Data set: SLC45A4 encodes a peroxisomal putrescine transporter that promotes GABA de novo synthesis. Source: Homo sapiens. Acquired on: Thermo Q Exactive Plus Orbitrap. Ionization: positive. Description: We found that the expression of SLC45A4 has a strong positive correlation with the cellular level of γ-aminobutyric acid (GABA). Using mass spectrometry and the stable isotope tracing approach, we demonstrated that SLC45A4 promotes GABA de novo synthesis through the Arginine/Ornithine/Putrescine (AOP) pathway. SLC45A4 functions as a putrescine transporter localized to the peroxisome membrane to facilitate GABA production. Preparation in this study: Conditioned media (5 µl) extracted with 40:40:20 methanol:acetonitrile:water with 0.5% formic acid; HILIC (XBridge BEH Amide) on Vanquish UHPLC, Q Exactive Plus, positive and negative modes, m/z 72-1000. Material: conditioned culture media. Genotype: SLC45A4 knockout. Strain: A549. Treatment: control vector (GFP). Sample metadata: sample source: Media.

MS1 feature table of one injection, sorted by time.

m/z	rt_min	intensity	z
76.076	9.37	4.1e4	-
158.067	9.39	4.5e4	-
298.150	9.40	5.6e4	-
174.149	9.40	4.1e4	-
225.196	9.41	3.9e4	-
205.143	9.42	4.8e4	-
327.141	9.43	1.4e5	-
142.948	9.43	4.2e4	-
337.105	9.43	2.2e5	1
284.134	9.43	4.5e4	-
114.067	9.43	4.3e4	-
309.217	9.43	3.8e4	-
191.091	9.44	4.4e4	-
354.264	9.44	4.2e4	-
228.983	9.46	4.1e4	-
200.989	9.46	4.0e4	-
584.356	9.47	3.9e4	-
226.034	9.48	6.2e4	-
271.079	9.48	4.6e4	-
320.035	9.48	4.5e4	-
108.056	9.49	4.9e4	-
215.053	9.49	3.8e4	-
298.053	9.49	9.4e4	-
264.846	9.49	7.0e4	-
201.037	9.49	5.5e4	-
245.063	9.49	4.3e4	-
264.144	9.49	4.0e4	-
238.180	9.50	6.9e4	-
124.097	9.50	4.7e4	-
180.894	9.50	4.1e4	-
206.067	9.51	5.3e4	-
142.086	9.51	4.8e4	-
180.087	9.51	4.1e4	-
175.108	9.51	4.0e4	-
164.921	9.51	2.5e5	-
162.076	9.51	1.1e5	-
198.113	9.51	4.5e4	-
158.056	9.52	6.3e4	-
326.196	9.52	4.9e4	-
167.107	9.52	4.4e4	-
460.276	9.52	3.9e4	-
294.155	9.52	1.9e5	-
371.316	9.52	1.1e5	-
276.196	9.52	5.4e4	-
131.057	9.52	5.0e4	-
227.175	9.52	4.3e4	-
278.132	9.52	4.1e4	-
354.264	9.52	3.8e4	-
382.837	9.53	1.2e5	-
227.128	9.53	4.9e4	-
302.269	9.53	4.4e4	-
256.154	9.53	4.2e4	-
481.317	9.53	4.2e4	-
126.092	9.53	3.9e4	-
315.123	9.54	1.4e5	-
158.913	9.54	1.4e5	-
240.906	9.54	9.9e4	-
157.050	9.54	5.3e4	-
278.211	9.54	5.1e4	-
203.092	9.54	4.6e4	-
230.140	9.54	4.2e4	-
309.217	9.54	4.0e4	-
327.994	9.54	3.8e4	-
220.916	9.54	5.4e4	-
264.884	9.54	5.2e4	-
154.123	9.54	4.5e4	-
244.227	9.54	4.3e4	-
153.091	9.54	3.9e4	-
184.035	9.55	9.1e4	-
106.050	9.55	5.5e4	-
432.859	9.55	4.7e4	-
117.103	9.55	2.3e5	-
137.983	9.55	2.3e5	-
183.051	9.55	1.3e5	-
240.108	9.55	5.8e4	-
377.882	9.55	4.6e4	-
184.097	9.55	4.4e4	-
235.951	9.55	4.4e4	-
437.815	9.56	4.9e4	-
243.064	9.56	4.9e4	-
185.081	9.56	4.7e4	-
252.977	9.57	1.2e5	-
133.028	9.57	7.5e4	-
144.934	9.57	6.5e4	-
131.082	9.58	4.2e4	-
123.117	9.58	4.2e4	-
155.107	9.58	3.9e4	-
138.030	9.59	7.3e4	-
278.862	9.60	1.2e5	-
198.062	9.60	4.9e4	-
284.185	9.60	4.2e4	-
206.139	9.60	1.0e5	-
388.342	9.60	7.9e4	-
237.159	9.60	5.4e4	-
103.039	9.60	5.1e4	-
213.160	9.60	4.8e4	-
326.196	9.60	4.2e4	-
297.217	9.61	1.3e5	-
419.316	9.61	7.8e4	-
442.147	9.61	6.6e4	-
141.066	9.61	6.1e4	-
184.133	9.61	5.1e4	-
256.264	9.61	4.8e4	-
282.118	9.61	4.7e4	-
181.134	9.61	4.6e4	-
228.123	9.61	4.6e4	-
168.066	9.61	4.0e4	-
222.149	9.61	3.9e4	-
200.128	9.61	1.7e5	-
406.280	9.61	1.3e5	-
284.870	9.61	9.2e4	-
196.097	9.61	7.1e4	-
188.092	9.61	4.8e4	-
210.113	9.61	4.7e4	-
198.185	9.61	4.6e4	-
380.254	9.61	4.4e4	-
183.077	9.61	4.2e4	-
203.068	9.62	2.0e5	-
392.264	9.62	1.2e5	-
222.062	9.62	1.1e5	-
140.045	9.62	9.2e4	-
250.057	9.62	7.5e4	-
344.158	9.62	7.5e4	-
226.144	9.62	6.3e4	-
328.212	9.62	5.1e4	-
540.330	9.62	4.3e4	-
112.076	9.62	4.3e4	-
183.113	9.62	4.2e4	-
197.128	9.62	4.1e4	-
323.197	9.62	3.9e4	-
249.073	9.63	1.2e5	-
231.098	9.63	6.6e4	-
148.080	9.63	5.3e4	-
302.196	9.63	3.9e4	-
85.040	9.63	4.7e4	-
213.087	9.64	5.4e4	-
247.227	9.64	4.7e4	-
240.131	9.64	4.4e4	-
245.063	9.64	4.3e4	-
202.107	9.64	4.3e4	-
298.101	9.64	1.9e5	-
97.065	9.64	4.3e4	-
109.102	9.64	4.1e4	-
173.067	9.64	4.1e4	-
113.046	9.66	9.4e4	-
95.086	9.66	4.0e4	-
126.066	9.66	5.9e4	-
113.054	9.66	4.5e4	-
231.063	9.67	2.0e5	-
125.071	9.67	1.8e5	-
215.053	9.67	4.3e4	-
194.154	9.67	6.6e4	-
170.137	9.67	6.3e4	-
266.160	9.67	4.4e4	-
287.110	9.67	4.2e4	-
253.080	9.68	5.1e4	-
160.062	9.68	4.4e4	-
402.117	9.68	4.0e4	-
195.114	9.69	9.6e4	-
89.048	9.69	4.2e4	-
126.092	9.69	4.0e4	-
244.264	9.69	3.9e4	-
201.037	9.70	5.9e4	-
143.082	9.70	4.6e4	-
203.151	9.70	4.3e4	-
206.102	9.71	4.7e4	-
264.846	9.71	7.5e4	-
84.056	9.73	4.1e4	-
182.067	9.73	9.8e4	-
209.078	9.73	4.6e4	-
344.207	9.73	4.0e4	-
230.079	9.74	1.3e5	-
338.108	9.74	4.9e4	-
213.153	9.74	4.5e4	-
129.077	9.74	2.1e5	-
244.094	9.74	1.6e5	-
274.959	9.74	4.2e4	-
153.103	9.76	4.8e4	-
114.067	9.76	4.1e4	-
179.118	9.77	4.8e4	-
222.149	9.77	4.2e4	-
459.304	9.78	5.7e4	-
481.317	9.78	4.7e4	-
167.118	9.80	5.2e4	-
264.253	9.81	4.6e4	-
240.180	9.81	4.0e4	-
157.080	9.82	5.9e4	-
215.125	9.82	3.9e4	-
115.123	9.84	4.1e4	-
138.066	9.84	4.0e4	-
366.139	9.86	5.0e4	-
162.907	9.87	2.3e5	-
117.030	9.87	4.2e4	-
271.079	9.88	5.1e4	-
235.154	9.88	3.9e4	-
233.079	9.90	9.0e4	-
232.023	9.90	6.9e4	-
481.317	9.92	4.0e4	-
244.264	9.94	4.1e4	-
267.120	9.95	4.1e4	-
